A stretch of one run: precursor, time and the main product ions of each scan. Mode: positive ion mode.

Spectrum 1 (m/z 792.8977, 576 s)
792.8992, 999
482.4904, 44
790.8675, 35
87.0762, 33
747.7699, 32
483.4919, 29
628.9891, 29
101.1059, 26
621.6559, 26
789.8652, 26
166.1662, 25
788.8486, 25
789.8123, 21
232.7731, 19
323.0237, 19
365.3548, 18
367.3596, 18
81.1001, 17

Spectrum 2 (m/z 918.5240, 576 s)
117.1345, 999
916.9710, 914
621.6536, 759
175.1985, 747
302.3246, 654
679.7187, 634
737.7857, 631
563.5930, 597
233.2622, 597
795.8466, 582
505.5274, 579
331.3531, 560
273.2906, 531
447.4659, 522
99.1179, 512
101.1336, 463
244.2571, 451
215.2273, 443

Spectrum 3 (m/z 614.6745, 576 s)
117.1341, 999
108.1254, 840
233.2641, 566
175.1992, 506
166.1902, 420
137.1571, 417
215.2276, 391
99.1161, 358
87.0749, 335
195.8782, 325
505.5264, 308
81.0610, 282
186.1912, 276
195.2237, 244
447.4658, 221
115.1183, 202
157.1815, 189
563.5847, 170

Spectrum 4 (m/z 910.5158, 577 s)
175.1978, 999
117.1349, 962
233.2638, 948
262.2945, 560
99.1174, 544
291.3278, 474
108.1254, 466
204.2323, 439
157.1826, 410
349.3890, 397
101.1338, 360
159.1985, 332
87.0755, 294
115.1170, 291
320.3584, 253
195.2192, 219
367.4078, 212
215.2420, 147

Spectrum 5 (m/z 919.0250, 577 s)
117.1344, 999
273.2905, 614
244.2579, 587
916.9719, 565
917.4753, 541
737.7813, 537
175.1987, 507
621.6556, 499
563.5900, 483
505.5311, 467
302.3234, 465
99.1164, 460
679.7208, 446
233.2636, 422
389.4019, 395
795.8449, 383
186.1945, 363
331.3527, 342

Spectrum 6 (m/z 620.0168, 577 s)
247.9238, 999
447.4618, 905
505.5334, 726
267.2815, 624
186.1920, 614
496.5224, 563
175.2005, 548
380.3875, 548
117.1340, 541
215.2268, 502
389.3983, 497
438.4551, 487
157.1792, 484
248.2608, 467
467.4870, 424
81.0614, 390
273.2903, 383
409.4198, 370

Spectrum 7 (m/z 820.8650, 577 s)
820.8656, 999
818.8955, 558
818.3813, 492
157.1814, 322
798.3584, 170
797.8492, 164
817.8811, 93
175.2022, 92
817.9226, 87
816.8674, 85
764.8185, 82
497.5230, 76
293.3080, 72
817.3639, 67
816.3809, 64
79.0928, 60
816.9399, 60
99.1112, 55

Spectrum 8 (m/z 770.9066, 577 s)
590.7720, 999
752.8932, 636
753.8886, 511
591.7780, 379
87.0769, 363
767.8120, 334
572.7524, 299
768.8477, 222
575.7621, 215
573.7553, 196
117.1322, 183
754.9011, 170
99.1176, 167
233.2546, 167
175.1993, 164
592.7854, 164
679.7269, 161
166.1904, 157

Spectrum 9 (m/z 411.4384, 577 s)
411.4381, 999
135.1407, 39
275.3245, 36
157.1280, 34
175.1447, 31
409.3676, 30
147.1369, 24
388.0580, 23
79.0667, 23
409.4376, 23
97.1191, 22
177.2018, 22
162.1371, 20
246.0227, 20
132.1090, 19
85.1171, 19
143.1131, 19
123.1409, 17

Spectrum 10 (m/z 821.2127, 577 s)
821.2109, 999
819.2331, 342
818.2253, 305
818.7300, 295
157.1537, 202
99.0970, 153
797.7058, 150
337.1685, 149
819.6633, 92
115.0950, 84
166.1568, 74
264.2332, 71
817.7823, 69
371.3159, 57
765.0208, 57
233.2189, 53
295.2431, 52
117.1042, 49

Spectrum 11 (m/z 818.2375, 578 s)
815.7125, 999
816.2183, 945
814.6982, 759
798.2000, 614
815.1995, 599
818.2396, 361
816.7288, 358
157.1534, 295
99.0973, 272
814.7766, 216
815.6454, 172
115.0948, 160
87.0581, 140
172.1013, 135
765.6293, 128
365.2068, 123
81.0810, 118
797.6999, 118

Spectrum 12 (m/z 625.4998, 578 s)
625.5017, 999
389.2547, 339
247.8304, 335
447.2902, 329
621.4212, 233
409.2654, 232
505.3358, 223
117.0903, 222
305.8720, 198
351.2224, 191
186.1240, 190
380.2432, 180
81.0288, 166
99.0792, 166
467.3090, 158
438.2875, 151
563.3746, 151
215.1461, 140

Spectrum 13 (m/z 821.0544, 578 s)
821.0604, 999
818.5844, 408
157.1215, 251
818.0722, 250
206.1405, 178
819.0574, 117
99.0781, 114
797.5411, 106
818.6693, 78
798.0551, 72
337.1057, 62
101.0673, 56
371.2488, 56
215.1644, 55
109.1001, 53
214.1382, 53
331.2470, 51
81.0236, 49

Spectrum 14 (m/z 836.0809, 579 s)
836.0784, 999
117.0898, 296
833.0991, 280
834.1121, 232
505.3248, 188
175.1351, 184
99.0808, 179
833.5866, 175
101.0960, 169
554.3681, 155
833.6413, 155
157.1156, 145
670.4423, 145
87.0431, 132
81.0307, 111
467.2974, 106
641.4423, 106
438.2855, 103

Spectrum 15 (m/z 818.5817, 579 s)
815.5547, 999
818.5782, 599
815.0323, 572
816.0735, 447
814.5464, 340
816.5788, 327
157.1261, 211
817.0701, 198
99.0836, 116
133.0877, 114
87.0425, 111
815.4559, 104
337.1026, 93
797.5524, 93
175.1319, 84
293.2062, 84
661.4529, 82
101.0641, 80

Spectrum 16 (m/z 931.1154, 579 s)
931.1246, 999
929.1671, 830
928.1423, 250
928.6475, 238
679.4584, 219
621.4184, 198
87.0425, 180
447.2958, 167
505.3362, 158
563.3776, 154
853.5792, 149
737.5048, 147
795.5442, 132
175.1330, 114
796.5402, 108
389.2538, 105
911.6353, 95
907.6251, 94

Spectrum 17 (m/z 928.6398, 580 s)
928.6414, 999
621.4174, 728
737.5032, 689
795.5452, 676
505.3367, 606
87.0427, 592
563.3807, 582
679.4565, 566
853.5845, 460
908.1190, 448
389.2474, 441
447.2940, 435
117.0896, 420
738.5020, 410
175.1316, 365
926.6884, 351
99.0794, 346
911.6349, 337

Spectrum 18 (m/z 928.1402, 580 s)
928.1421, 999
679.4595, 599
795.5456, 484
563.3775, 468
621.4189, 439
907.6154, 427
87.0425, 416
853.5806, 342
389.2530, 329
505.3345, 327
117.0885, 313
175.1322, 310
737.4985, 301
908.6158, 297
680.4600, 284
447.3000, 264
911.6310, 228
796.5391, 223

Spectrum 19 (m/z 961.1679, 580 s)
961.1708, 999
959.6577, 456
958.6916, 275
958.1930, 240
792.5965, 189
959.2021, 182
959.1526, 101
957.6710, 97
793.6083, 94
337.1018, 88
957.1773, 57
621.4166, 54
117.0883, 45
932.1481, 43
932.6407, 39
505.3249, 37
679.4565, 36
175.1313, 35

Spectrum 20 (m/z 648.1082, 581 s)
337.1031, 999
648.1058, 936
338.1081, 96
186.1241, 89
81.0301, 78
117.0897, 69
175.1321, 68
646.4691, 63
267.1776, 58
438.2962, 58
273.1857, 58
505.3301, 56
115.0737, 51
215.1468, 49
646.1148, 47
99.0827, 47
447.2926, 44
645.4901, 41

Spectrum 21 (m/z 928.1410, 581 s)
928.1417, 999
87.0427, 486
908.1146, 439
907.6249, 282
621.4194, 268
737.5028, 260
795.5438, 254
908.6240, 243
925.6677, 243
679.4634, 224
505.3347, 185
117.0897, 178
175.1347, 150
389.2501, 150
563.3684, 150
203.1284, 147
853.5949, 139
447.2945, 136

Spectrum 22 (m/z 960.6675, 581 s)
960.6668, 999
958.6884, 100
958.1920, 87
957.6834, 62
792.6072, 46
932.1552, 42
117.0886, 29
796.5377, 28
795.5459, 28
957.1732, 27
563.3757, 27
233.1767, 27
853.5912, 23
337.1065, 23
679.4604, 22
115.0735, 21
932.6390, 21
793.6028, 20

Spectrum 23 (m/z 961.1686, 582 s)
961.1684, 999
959.6606, 275
958.6924, 197
958.1902, 169
959.1935, 106
957.6793, 49
957.1769, 45
679.4615, 29
792.5901, 28
117.0903, 27
621.4193, 23
447.3046, 22
505.3351, 21
563.3782, 20
795.5389, 19
233.1741, 19
737.5040, 16
337.1087, 14

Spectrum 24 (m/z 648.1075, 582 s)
648.1074, 999
337.1042, 583
338.1071, 101
247.8312, 61
117.0901, 60
646.4659, 52
81.0302, 47
645.5054, 46
273.1836, 44
505.3334, 40
99.0790, 40
115.0800, 40
563.3777, 39
313.1960, 36
267.1786, 35
305.8722, 35
409.2673, 34
645.7801, 34

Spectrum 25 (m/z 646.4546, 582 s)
337.1032, 999
117.0900, 477
186.1210, 246
409.2668, 206
267.1783, 201
447.2924, 193
505.3322, 193
273.1822, 168
621.4135, 158
640.7720, 158
387.2386, 136
99.0795, 129
643.4595, 128
365.1357, 123
608.4258, 121
305.8788, 117
157.1084, 101

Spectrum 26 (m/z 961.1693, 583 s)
961.1691, 999
959.6601, 282
958.1943, 205
958.6910, 149
959.1940, 116
957.6786, 57
957.1781, 37
389.2459, 24
737.5048, 23
679.4593, 20
563.3792, 18
621.4166, 18
853.5888, 17
505.3359, 16
447.2941, 15
337.1053, 15
795.5440, 14
87.0424, 14

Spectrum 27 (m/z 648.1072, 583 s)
648.1082, 999
337.1043, 363
186.1226, 50
117.0893, 49
608.4199, 48
247.8300, 45
338.1063, 41
389.2514, 39
563.3815, 35
306.2063, 30
646.4294, 30
267.1765, 29
447.2889, 27
115.0731, 27
99.0785, 26
313.1942, 26
409.2679, 24
305.8767, 22

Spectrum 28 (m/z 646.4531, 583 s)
337.1050, 999
117.0907, 427
247.8293, 274
267.1797, 248
447.2866, 239
621.4117, 207
563.3727, 183
380.2473, 172
175.1306, 161
248.1647, 154
325.2159, 152
363.9174, 147
505.3422, 144
641.1180, 142
273.1863, 141
409.2698, 141
644.4870, 132
157.1197, 131

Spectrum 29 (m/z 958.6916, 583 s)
958.6943, 999
679.4608, 361
117.0898, 325
621.4160, 283
563.3787, 274
957.1747, 267
737.5047, 183
795.5426, 174
956.2220, 164
680.4658, 163
175.1328, 156
87.0426, 154
505.3406, 142
955.7052, 140
853.5985, 123
99.0777, 117
447.2927, 115
911.6493, 115

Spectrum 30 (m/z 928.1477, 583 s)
928.1433, 999
87.0423, 580
908.1126, 348
907.6180, 230
679.4584, 202
925.6754, 199
795.5445, 197
737.4980, 144
505.3312, 139
99.0783, 136
117.0894, 134
233.1728, 128
924.6307, 126
926.1738, 111
908.6314, 109
447.2958, 105
175.1312, 95
457.2883, 94

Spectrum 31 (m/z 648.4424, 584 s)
648.4437, 999
337.1044, 254
247.8264, 41
81.0288, 40
338.1060, 39
117.0902, 37
186.1239, 35
646.4410, 33
621.4205, 33
267.1742, 33
447.2922, 31
646.7901, 31
215.1424, 30
305.8724, 29
306.2075, 29
101.0953, 26
273.1884, 26
233.1787, 26

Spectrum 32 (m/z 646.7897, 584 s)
337.1048, 999
117.0887, 527
186.1230, 379
247.8324, 293
621.4182, 278
99.0799, 268
447.2970, 258
380.2472, 254
389.2487, 235
81.0307, 230
325.2224, 226
215.1469, 211
175.1312, 209
505.3349, 203
496.3255, 200
646.7843, 198
438.2903, 180
267.1735, 177

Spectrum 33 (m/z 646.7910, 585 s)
337.1055, 999
117.0893, 495
447.2930, 434
267.1765, 393
563.3752, 376
305.8725, 364
186.1251, 316
273.1850, 311
621.4207, 297
233.1757, 286
438.2862, 283
175.1308, 282
646.7917, 270
496.3277, 249
157.1042, 235
467.3112, 228
371.2406, 217
248.1650, 212

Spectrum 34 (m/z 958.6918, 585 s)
958.6938, 999
737.5060, 460
795.5415, 337
679.4601, 322
175.1318, 246
621.4196, 244
447.2951, 233
911.6243, 218
957.1875, 216
853.5904, 204
563.3823, 201
117.0916, 191
389.2539, 176
505.3335, 156
955.7120, 146
956.7052, 138
956.2123, 136
738.5061, 122

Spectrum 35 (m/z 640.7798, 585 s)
638.4271, 999
117.0892, 884
638.0915, 845
380.2464, 716
447.2943, 601
267.1756, 586
175.1323, 581
438.2883, 528
99.0776, 526
505.3292, 524
273.1825, 493
638.7608, 449
621.4120, 442
389.2500, 404
81.0310, 398
639.0948, 391
215.1439, 387
467.8118, 360

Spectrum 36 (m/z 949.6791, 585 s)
946.1438, 999
945.6438, 628
946.6450, 584
947.1532, 323
117.0907, 274
175.1306, 198
737.5019, 174
101.0945, 170
244.1693, 168
157.1234, 166
233.1773, 151
505.3338, 149
923.1318, 148
99.0802, 144
795.5456, 144
679.4678, 142
621.4186, 136
273.1870, 133

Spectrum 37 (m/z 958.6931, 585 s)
958.6923, 999
621.4193, 155
737.5004, 150
679.4636, 129
117.0893, 112
563.3782, 102
795.5457, 101
955.7164, 98
957.1849, 94
447.2941, 93
175.1309, 88
911.6281, 86
505.3382, 82
738.4985, 78
853.5839, 72
389.2538, 69
956.2220, 68
233.1734, 65

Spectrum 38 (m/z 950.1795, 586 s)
946.1475, 999
946.6486, 589
117.0894, 466
945.6523, 396
947.1458, 357
175.1321, 286
795.5435, 272
273.1862, 242
244.1666, 238
737.5013, 237
679.4583, 213
233.1755, 208
302.2055, 183
563.3756, 182
331.2293, 171
505.3380, 164
101.0952, 157
99.0786, 157

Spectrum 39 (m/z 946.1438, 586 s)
946.1434, 999
117.0889, 317
679.4602, 238
943.6685, 228
233.1763, 223
944.1724, 222
505.3343, 203
273.1891, 201
621.4182, 197
795.5491, 191
853.5900, 174
563.3802, 167
943.1649, 167
115.0736, 165
737.5035, 165
302.2094, 160
244.1648, 159
923.1385, 157

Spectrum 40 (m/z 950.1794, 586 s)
946.1451, 999
946.6483, 734
117.0902, 545
737.5056, 421
945.6458, 372
302.2066, 362
563.3768, 362
175.1318, 348
679.4592, 337
947.1508, 321
99.0793, 316
505.3326, 310
447.2945, 307
244.1672, 291
795.5454, 291
233.1740, 279
157.1209, 275
115.0747, 264

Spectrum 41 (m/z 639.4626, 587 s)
117.0897, 999
447.2926, 761
247.8305, 685
81.0292, 521
389.2502, 499
215.1441, 493
409.2709, 468
325.1995, 441
438.7897, 406
467.3094, 396
273.1864, 394
467.8107, 365
186.1195, 353
496.3331, 350
101.0950, 317
175.1349, 301
267.1748, 300
505.3374, 294

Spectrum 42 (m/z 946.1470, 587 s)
946.1448, 999
117.0896, 272
737.5018, 250
621.4155, 232
175.1318, 228
505.3357, 223
943.6674, 195
273.1844, 183
795.5467, 177
679.4620, 177
302.2079, 165
157.1200, 163
447.2923, 154
101.0953, 147
563.3813, 144
115.0736, 133
244.1647, 122
215.1457, 117

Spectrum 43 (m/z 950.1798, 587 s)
946.1437, 999
946.6502, 821
117.0901, 720
175.1323, 656
273.1858, 596
215.1454, 474
101.0946, 420
302.2072, 393
244.1656, 389
233.1739, 385
447.2972, 385
679.4627, 384
186.1237, 371
621.4213, 371
99.0792, 357
795.5458, 352
505.3472, 350
737.4972, 328

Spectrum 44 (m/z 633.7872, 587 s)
319.1900, 999
117.0881, 957
631.4900, 887
175.1312, 849
166.1260, 621
115.0737, 511
99.0782, 456
505.3342, 444
157.1210, 441
233.1723, 422
186.1231, 420
108.0859, 382
631.4039, 372
87.0436, 359
195.8046, 342
621.4181, 327
81.0322, 306
447.2952, 296

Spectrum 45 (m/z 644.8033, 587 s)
117.0905, 999
505.3365, 981
447.2925, 881
621.4180, 834
247.8300, 806
389.2516, 735
81.0296, 718
563.3747, 714
438.2881, 669
267.1769, 656
186.1241, 632
244.1638, 557
215.1466, 548
175.1348, 531
467.8073, 516
467.3091, 511
99.0799, 491
273.1871, 478

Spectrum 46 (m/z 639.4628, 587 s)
117.0906, 999
247.8297, 975
409.2635, 838
438.2832, 748
273.1864, 704
496.3292, 644
99.0786, 642
267.1749, 615
389.2470, 611
81.0302, 602
186.1235, 597
447.2921, 595
380.2455, 582
505.3365, 523
175.1322, 514
233.1741, 457
325.2035, 437
563.3757, 428

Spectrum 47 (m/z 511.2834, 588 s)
142.9372, 999
509.2626, 109
508.5866, 108
509.5053, 91
508.5458, 78
282.2850, 76
160.9531, 69
227.1453, 62
283.2814, 60
271.2761, 49
254.2440, 48
132.0849, 45
86.1027, 43
328.3528, 43
190.8983, 41
244.2487, 41
508.5007, 41
489.8041, 40

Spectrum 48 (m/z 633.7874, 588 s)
117.0898, 999
631.4921, 814
175.1331, 714
319.1873, 673
108.0839, 526
233.1750, 497
137.1062, 430
215.1500, 406
166.1285, 373
157.1203, 317
195.8064, 280
99.0792, 275
186.1256, 270
81.0290, 267
87.0423, 252
244.1678, 237
195.1476, 231
115.0730, 224

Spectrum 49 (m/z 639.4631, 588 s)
247.8287, 999
117.0889, 766
267.1774, 755
438.2890, 683
81.0299, 622
447.2946, 567
467.3102, 555
505.3343, 496
215.1453, 480
409.2682, 478
175.1337, 472
302.2063, 424
186.1251, 411
351.2288, 408
563.3757, 358
380.2454, 346
438.7935, 345
244.1655, 341

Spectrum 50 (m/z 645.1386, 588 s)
621.4156, 999
247.8305, 815
505.3408, 718
447.2944, 594
267.1780, 589
389.2508, 576
563.3756, 554
438.2878, 526
99.0792, 493
117.0899, 493
244.1654, 484
215.1457, 478
175.1320, 477
409.2643, 467
325.2202, 416
331.2253, 375
564.3818, 374
313.1979, 353

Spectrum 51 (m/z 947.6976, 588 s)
946.1459, 999
945.6447, 859
117.0900, 547
679.4609, 488
175.1314, 434
302.2083, 410
505.3346, 397
447.2958, 380
737.5076, 376
563.3792, 368
621.4252, 358
389.2584, 354
853.5853, 354
331.2263, 333
273.1889, 329
99.0791, 315
115.0746, 295
244.1672, 291

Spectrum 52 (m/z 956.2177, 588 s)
737.5035, 999
679.4641, 978
621.4186, 897
795.5431, 710
563.3755, 673
117.0897, 590
853.5883, 583
505.3344, 526
447.2966, 454
911.6285, 420
738.5053, 359
389.2492, 349
622.4200, 331
99.0788, 330
175.1313, 315
680.4614, 303
956.2211, 272
796.5449, 265

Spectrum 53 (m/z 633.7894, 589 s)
319.1876, 999
631.4885, 898
117.0907, 638
233.1756, 528
137.1038, 484
175.1326, 458
108.0849, 405
447.2914, 393
99.0788, 356
81.0293, 328
186.1247, 300
631.4029, 295
166.1262, 291
115.0740, 290
563.3737, 273
195.8054, 248
157.1213, 241
87.0420, 230

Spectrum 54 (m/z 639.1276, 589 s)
447.2925, 999
438.2883, 801
247.8309, 764
99.0788, 747
389.2494, 688
117.0894, 681
186.1227, 664
380.2472, 635
409.2661, 631
267.1785, 628
175.1341, 568
467.3072, 567
244.1651, 467
505.3352, 458
215.1446, 456
563.3744, 431
621.4153, 387
496.3290, 364

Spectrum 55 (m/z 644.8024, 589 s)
117.0902, 999
447.2943, 890
389.2488, 818
505.3372, 653
267.1781, 639
81.0297, 597
563.3766, 593
380.2455, 590
175.1335, 583
99.0787, 575
305.8707, 511
409.2672, 495
621.4171, 494
247.8296, 487
186.1240, 451
438.2884, 437
467.3076, 416
248.1643, 403

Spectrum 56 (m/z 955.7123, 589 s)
737.5017, 999
679.4597, 963
621.4191, 843
563.3782, 762
795.5441, 722
853.5854, 647
447.2961, 584
117.0905, 516
505.3347, 486
911.6281, 433
955.7088, 392
175.1326, 361
389.2527, 346
622.4252, 334
738.5035, 327
87.0419, 325
796.5470, 320
680.4662, 292

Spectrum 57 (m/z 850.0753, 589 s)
850.0804, 999
847.5945, 262
847.0980, 215
848.0900, 112
826.5656, 87
157.1221, 84
808.0085, 83
679.5191, 72
115.0722, 70
678.5027, 70
371.2340, 60
142.9351, 59
413.3782, 53
99.0791, 51
81.0288, 50
805.5445, 49
701.4819, 48
175.1277, 47

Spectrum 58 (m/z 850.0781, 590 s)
850.0751, 999
847.0914, 306
847.5978, 275
848.1000, 267
87.0402, 143
826.5770, 108
827.0710, 99
157.1210, 95
679.5215, 95
808.0096, 83
847.2556, 83
847.9163, 83
805.5297, 79
99.0790, 75
846.5822, 68
81.0298, 64
846.4109, 51
245.9313, 44

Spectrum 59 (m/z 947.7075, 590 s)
117.0888, 999
795.5430, 885
621.4186, 810
244.1654, 803
175.1309, 772
679.4614, 757
737.5023, 735
302.2068, 717
946.1477, 709
447.2924, 667
101.0952, 653
99.0792, 565
273.1847, 557
945.6427, 528
911.6282, 525
215.1450, 511
563.3806, 510
157.1212, 505

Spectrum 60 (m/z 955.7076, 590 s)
679.4594, 999
737.4995, 928
621.4187, 792
563.3767, 674
795.5424, 605
505.3350, 598
853.5844, 594
447.2952, 572
117.0896, 555
911.6337, 508
796.5459, 421
955.7045, 388
87.0430, 346
854.5852, 325
506.3389, 280
389.2495, 279
622.4196, 268
738.5129, 254

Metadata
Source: Homo sapiens
Instrument: maXis
Material: feces
Title: Danone fermentation study
